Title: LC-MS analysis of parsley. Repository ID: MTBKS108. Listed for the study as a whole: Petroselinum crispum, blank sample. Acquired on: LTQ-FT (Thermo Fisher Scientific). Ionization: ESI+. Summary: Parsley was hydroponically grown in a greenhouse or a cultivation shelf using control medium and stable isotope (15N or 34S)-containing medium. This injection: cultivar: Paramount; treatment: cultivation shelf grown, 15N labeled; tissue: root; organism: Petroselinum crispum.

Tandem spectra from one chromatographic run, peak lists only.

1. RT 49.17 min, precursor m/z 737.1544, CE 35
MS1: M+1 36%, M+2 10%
271.0909,100.00
433.2518,4.40
475.2834,2.60
489.2131,5.12
501.1991,2.00
519.2003,58.40
651.2247,15.03
693.2417,2.86
719.2585,4.10

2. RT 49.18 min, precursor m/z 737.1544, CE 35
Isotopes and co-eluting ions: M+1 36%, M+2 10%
271.1075,100.00
272.1057,14.53
433.1768,3.74
475.1903,2.67
489.2368,6.02
519.2130,56.59
520.2028,14.76
651.1975,13.34
652.1906,4.26
693.2546,2.48
719.2199,3.23

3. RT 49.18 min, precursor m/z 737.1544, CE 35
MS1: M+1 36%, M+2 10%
271.1331,100.00
272.1384,82.37
273.1161,3.89
433.1251,2.75
434.2556,5.34
476.2319,2.98
489.2271,2.78
490.2249,7.28
502.2374,2.37
519.2378,29.91
520.2148,82.62
521.2163,7.14
651.3677,4.16
652.1730,22.28
653.3161,2.58
694.2466,3.65
720.2082,5.47

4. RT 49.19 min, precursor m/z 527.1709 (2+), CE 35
181.0637,5.11
311.1499,11.47
397.3049,4.14
410.4516,6.56
415.4499,2.08
424.2433,2.85
444.4132,7.95
453.4396,78.42
454.3156,8.42
462.4076,100.00
463.3193,9.34
489.5026,20.89
518.2965,8.23
519.0672,3.75
595.2693,4.28
596.2983,2.26
743.3096,9.65
744.3259,5.12
745.3911,2.72
753.1728,2.17

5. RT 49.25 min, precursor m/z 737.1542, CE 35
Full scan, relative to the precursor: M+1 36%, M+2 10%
271.1071,100.00
272.1830,17.32
433.1793,3.46
475.1996,3.47
489.2025,5.33
519.1744,59.18
520.2659,18.03
651.2012,13.28
652.1764,4.82
693.2167,2.21
719.1829,2.84

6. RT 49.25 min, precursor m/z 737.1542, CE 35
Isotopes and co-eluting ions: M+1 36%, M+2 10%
271.1524,100.00
272.1367,77.69
273.1064,3.67
433.2726,3.14
434.1814,3.41
475.3953,2.42
476.3385,2.87
489.2348,2.61
490.2001,7.73
519.2288,27.03
520.1917,79.69
521.1849,5.83
651.2413,2.95
652.1983,20.35
694.1810,4.79
720.1854,5.87

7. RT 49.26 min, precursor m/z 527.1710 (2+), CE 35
180.9617,3.47
311.0778,9.90
397.3525,3.35
410.3569,6.85
415.5466,2.06
424.3326,3.57
435.3147,2.02
444.4229,6.58
453.2737,55.66
453.9327,29.17
462.3746,100.00
463.3256,13.17
489.5024,19.27
490.3333,3.05
518.4224,13.75
595.2901,3.90
743.2852,8.14
744.3094,5.71
745.3975,2.48
753.2791,2.77

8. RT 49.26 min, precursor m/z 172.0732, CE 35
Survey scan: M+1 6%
89.0582,3.91
125.8505,3.51
130.9262,100.00
144.0829,2.64
154.0741,17.55

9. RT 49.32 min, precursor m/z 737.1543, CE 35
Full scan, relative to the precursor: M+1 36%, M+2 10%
271.1378,100.00
272.1107,76.51
273.2083,3.33
433.1792,2.35
434.1667,5.17
476.3025,4.21
489.2469,3.91
490.2372,7.55
519.2426,30.69
520.1865,80.18
521.1940,6.34
651.5242,5.05
652.2314,19.73
694.2376,2.92
720.1583,5.08

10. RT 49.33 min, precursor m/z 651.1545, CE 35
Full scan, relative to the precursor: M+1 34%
271.1096,100.00
272.1285,13.20
403.2264,2.49
433.1967,4.31
475.2847,3.10
519.1705,61.62
520.1901,12.34
565.1808,5.32

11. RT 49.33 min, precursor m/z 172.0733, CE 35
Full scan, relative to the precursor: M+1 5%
130.9577,100.00
144.0357,2.20
154.0862,16.71

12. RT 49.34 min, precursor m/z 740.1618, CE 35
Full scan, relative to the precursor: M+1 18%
271.1095,100.00
272.0974,72.31
273.0977,50.10
274.2131,2.15
433.1329,2.86
434.1177,3.72
435.1829,3.68
477.2985,3.73
489.1696,2.98
490.2328,4.30
491.2368,8.19
503.2218,2.09
519.1729,23.36
520.1703,32.13
521.1840,81.64
522.2864,5.97
651.2396,2.73
653.0583,25.73
654.2181,3.22
695.2039,5.81
721.2138,6.12

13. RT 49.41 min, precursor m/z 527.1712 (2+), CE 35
181.0659,4.90
311.1696,10.39
379.3225,3.99
388.1011,3.52
397.1913,4.96
401.2421,2.71
410.3007,9.44
415.2603,2.13
424.1547,3.55
444.2621,7.41
453.2466,100.00
462.1486,91.55
462.8759,6.69
480.4039,3.10
489.2901,22.36
509.3174,2.95
518.1180,17.07
577.3743,2.04
595.3958,5.54
725.4400,2.75
735.0967,2.04
742.2426,2.39
743.3503,13.56
744.4244,2.49
753.2543,2.08
775.4448,3.77

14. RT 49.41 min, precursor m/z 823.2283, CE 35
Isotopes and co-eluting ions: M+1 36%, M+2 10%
271.1045,64.70
433.1896,8.76
475.2153,2.84
519.1767,100.00
575.2282,6.67
805.3231,3.65

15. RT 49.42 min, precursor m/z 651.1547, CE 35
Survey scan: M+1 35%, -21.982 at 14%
271.1284,100.00
272.1721,10.44
403.1901,2.51
433.1498,4.56
475.2550,3.07
519.1899,61.23
520.1946,12.03
565.2141,5.86

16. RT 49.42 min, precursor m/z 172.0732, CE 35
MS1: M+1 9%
125.9242,2.44
131.0358,100.00
144.0803,4.37
154.0003,27.88
154.9581,2.36

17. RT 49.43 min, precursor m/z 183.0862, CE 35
68.9553,3.31
98.9495,2.55
111.0571,3.64
128.9960,10.58
141.9811,2.41
146.9789,57.08
164.9867,100.00

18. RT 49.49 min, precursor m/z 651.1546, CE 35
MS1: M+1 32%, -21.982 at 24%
271.1030,100.00
403.1688,2.52
433.1998,5.60
475.2273,3.96
519.1532,58.69
565.2260,5.17

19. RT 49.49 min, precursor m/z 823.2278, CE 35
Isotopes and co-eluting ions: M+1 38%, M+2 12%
271.1150,71.14
313.0698,2.07
433.2121,8.58
519.1830,100.00
575.4193,7.10
805.2156,4.09

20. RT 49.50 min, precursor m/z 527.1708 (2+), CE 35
181.1088,3.70
310.1508,2.10
311.1750,12.68
379.1307,4.26
388.2244,3.70
397.0773,4.45
401.1532,2.25
410.0974,7.18
415.2405,3.36
424.3670,4.41
444.2962,9.19
453.1759,93.51
453.8823,7.53
462.1439,100.00
462.7896,6.55
480.2125,3.90
489.1099,23.03
518.2071,19.38
595.3622,5.81
613.3167,2.24
725.1829,4.01
743.3121,11.90
744.3400,2.43
745.3179,3.56
753.3121,2.27

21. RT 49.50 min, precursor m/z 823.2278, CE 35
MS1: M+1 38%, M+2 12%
271.0907,59.91
433.1572,7.98
475.2807,2.34
519.2266,100.00
520.2404,3.90
575.2374,7.15
805.3104,2.16

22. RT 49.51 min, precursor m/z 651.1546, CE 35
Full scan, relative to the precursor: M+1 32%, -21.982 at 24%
271.1219,100.00
272.1463,11.57
403.2175,2.60
433.1996,4.16
475.1730,2.95
519.1536,68.12
520.2567,13.32
565.1884,5.91

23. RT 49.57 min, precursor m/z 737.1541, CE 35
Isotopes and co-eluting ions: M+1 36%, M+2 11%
271.0825,100.00
433.2224,3.29
489.1802,3.24
519.1642,37.35
605.1751,22.55
651.2946,6.20

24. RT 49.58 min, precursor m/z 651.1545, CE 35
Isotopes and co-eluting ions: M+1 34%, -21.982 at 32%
271.1346,100.00
403.3303,2.09
433.1739,5.48
475.1511,3.97
519.1797,60.84
565.2448,5.22

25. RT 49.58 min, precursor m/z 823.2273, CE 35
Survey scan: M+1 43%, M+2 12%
271.1163,69.58
433.2300,8.56
519.1716,100.00
520.2351,2.82
575.3509,7.65
805.4141,2.93

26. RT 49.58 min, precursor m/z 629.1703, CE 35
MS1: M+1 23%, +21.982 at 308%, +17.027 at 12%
313.2036,7.42
350.1873,8.98
379.1750,7.81
381.3033,12.54
418.1121,5.43
429.4059,8.82
432.3355,5.04
439.4799,5.90
447.3896,12.31
449.1940,6.63
467.3951,4.80
475.2040,5.51
497.4656,5.71
499.2787,9.89
502.8818,6.20
507.9782,7.05
513.3709,8.33
517.2434,4.81
518.5806,7.80
524.4811,9.25
525.3978,7.47
535.5269,5.72
553.8624,6.85
554.5255,100.00
555.2585,10.98
563.3564,36.55
564.1339,5.02
583.8860,16.67
585.5394,6.43
587.6784,7.03
590.5576,23.17
593.4849,15.04
610.0189,10.69
610.7917,6.22
611.4854,34.30
619.6201,16.53

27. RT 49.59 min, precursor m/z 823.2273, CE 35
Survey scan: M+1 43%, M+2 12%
271.0932,61.33
272.1187,3.03
433.1520,7.45
519.1650,100.00
520.2170,6.87
575.2751,8.06
805.2388,2.08

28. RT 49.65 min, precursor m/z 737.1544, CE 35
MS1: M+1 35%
271.0819,100.00
433.1907,3.28
489.2833,2.21
519.1907,31.93
605.2185,42.65
651.2191,7.46

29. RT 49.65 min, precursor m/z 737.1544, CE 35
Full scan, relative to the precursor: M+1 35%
271.0929,100.00
272.1152,9.13
403.1975,2.08
433.1210,3.06
475.2485,2.02
489.2215,2.55
519.2056,34.35
520.2210,4.39
605.2112,44.19
606.1869,6.65
651.2031,8.30

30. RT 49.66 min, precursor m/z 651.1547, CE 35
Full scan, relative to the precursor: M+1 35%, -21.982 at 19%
271.0989,100.00
433.0925,4.76
475.1734,2.86
519.1630,58.06
565.2427,4.98

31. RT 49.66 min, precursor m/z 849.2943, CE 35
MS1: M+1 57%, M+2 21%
277.1184,30.74
335.0980,31.15
339.3954,14.28
397.1647,15.00
413.4390,46.92
464.2654,15.53
481.2402,21.20
489.5280,21.34
501.7556,29.32
508.1135,34.13
519.4823,37.60
520.6700,23.55
602.0632,21.64
619.4595,14.28
667.0434,27.37
669.3678,17.10
673.0526,32.08
678.5385,20.01
683.3360,14.72
687.4080,68.99
699.3901,88.33
700.4651,17.69
717.4169,54.25
722.1520,26.05
742.2938,15.38
782.1343,22.24
786.3850,28.00
787.2978,21.12
792.5529,57.96
812.7686,15.92
813.6478,18.29
817.0042,100.00
821.0718,14.40
824.6943,56.45
831.4260,78.76
832.7067,28.00

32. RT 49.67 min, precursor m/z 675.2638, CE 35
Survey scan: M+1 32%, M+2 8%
202.9417,7.38
271.2048,24.96
322.2142,10.24
331.1000,7.90
337.1933,16.38
351.4099,13.98
357.3997,11.94
359.3376,13.67
369.2190,18.49
377.0820,6.17
397.2670,8.57
403.1160,27.61
409.2710,9.86
422.8319,6.98
463.9033,9.03
474.3287,16.49
476.1826,15.75
482.8572,11.93
485.4382,12.83
521.3177,7.98
525.7013,19.71
527.4380,8.65
547.2381,7.79
559.4466,26.42
589.3705,18.26
609.6458,13.79
610.7480,15.12
614.5961,42.29
631.4373,10.25
641.5598,18.25
643.9462,20.20
647.4146,11.79
657.4103,100.00
660.2062,9.84
665.3931,13.83
666.7192,18.10

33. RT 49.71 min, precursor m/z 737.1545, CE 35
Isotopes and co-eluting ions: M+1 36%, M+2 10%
271.0828,100.00
433.1517,2.28
489.2299,2.04
519.1422,29.49
605.1932,62.84
651.2746,5.32

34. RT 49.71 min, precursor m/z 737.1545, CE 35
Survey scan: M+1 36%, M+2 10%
271.0812,100.00
272.1313,7.03
433.2319,2.82
489.2315,2.32
519.1874,29.61
520.2509,3.43
561.1508,2.46
605.2078,65.58
606.2037,6.71
651.1384,6.94

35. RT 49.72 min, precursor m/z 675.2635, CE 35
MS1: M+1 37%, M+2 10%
234.2090,38.38
263.2129,14.79
291.3431,32.28
310.1319,25.46
344.1122,18.04
355.0365,19.09
357.0192,48.27
427.2468,38.21
457.5007,30.08
469.1035,13.81
477.4315,77.10
485.5256,18.07
487.2292,47.49
491.1965,27.61
499.0399,34.13
519.3543,13.78
524.2443,28.78
530.9147,31.54
542.0818,45.68
543.3497,38.43
545.2060,54.59
546.1400,24.63
554.5704,18.07
591.6021,15.93
593.7377,64.36
595.0247,24.51
597.3666,15.87
599.4110,56.98
615.0859,94.48
627.5725,18.52
629.6865,24.50
631.5040,71.39
638.4402,28.74
641.7950,55.47
646.1916,27.69
657.2309,100.00

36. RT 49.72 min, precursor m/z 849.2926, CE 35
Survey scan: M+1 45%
271.1058,20.76
307.2740,27.47
431.2484,28.83
432.9150,30.83
458.0465,31.45
469.7413,15.86
471.6544,25.07
478.4213,24.18
502.2796,25.46
518.9010,32.67
532.0903,56.10
545.6223,47.85
565.1940,14.69
617.4953,16.32
621.2102,16.27
636.4590,27.42
661.0812,18.31
674.5709,28.49
684.2355,22.03
688.3495,23.57
717.0633,40.43
719.2809,20.70
758.0498,20.01
763.5546,20.02
773.8326,29.00
789.9133,19.49
792.5718,42.41
798.9495,59.67
801.4354,16.74
803.0450,19.98
812.5053,17.48
813.4510,22.06
815.5068,44.04
816.3253,32.20
830.5565,35.35
831.2908,100.00

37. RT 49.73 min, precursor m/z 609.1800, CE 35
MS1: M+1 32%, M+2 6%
315.1481,100.00
447.3121,2.14
477.2441,30.40

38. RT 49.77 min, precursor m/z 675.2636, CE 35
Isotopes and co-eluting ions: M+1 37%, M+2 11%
279.1186,26.86
288.0544,18.54
387.0234,19.62
409.3527,27.03
429.1061,30.00
447.4405,25.95
461.4123,49.83
483.3675,34.20
484.0601,21.00
494.2958,17.49
495.4921,28.76
499.4298,100.00
507.5018,22.77
513.1836,22.72
523.4034,20.67
526.0295,62.50
527.4601,27.93
528.1976,32.18
533.2628,56.10
541.3402,16.48
573.1511,23.28
575.4915,61.04
584.3503,45.75
594.5462,23.74
599.1285,34.01
610.5844,99.02
613.0499,22.73
628.4348,28.98
629.3511,64.50
631.1425,40.31
633.3454,31.13
639.5421,54.98
643.8988,24.27
645.3431,62.60
657.5058,45.92
669.3243,22.34

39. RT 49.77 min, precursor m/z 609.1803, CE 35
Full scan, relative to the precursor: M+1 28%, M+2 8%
315.1456,100.00
477.1340,29.91

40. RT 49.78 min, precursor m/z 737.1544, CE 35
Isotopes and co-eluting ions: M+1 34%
271.1198,100.00
272.1857,5.75
403.2841,2.78
519.1939,24.23
520.2351,2.62
561.2471,3.80
605.2369,88.72
606.2050,10.61
651.2293,5.65
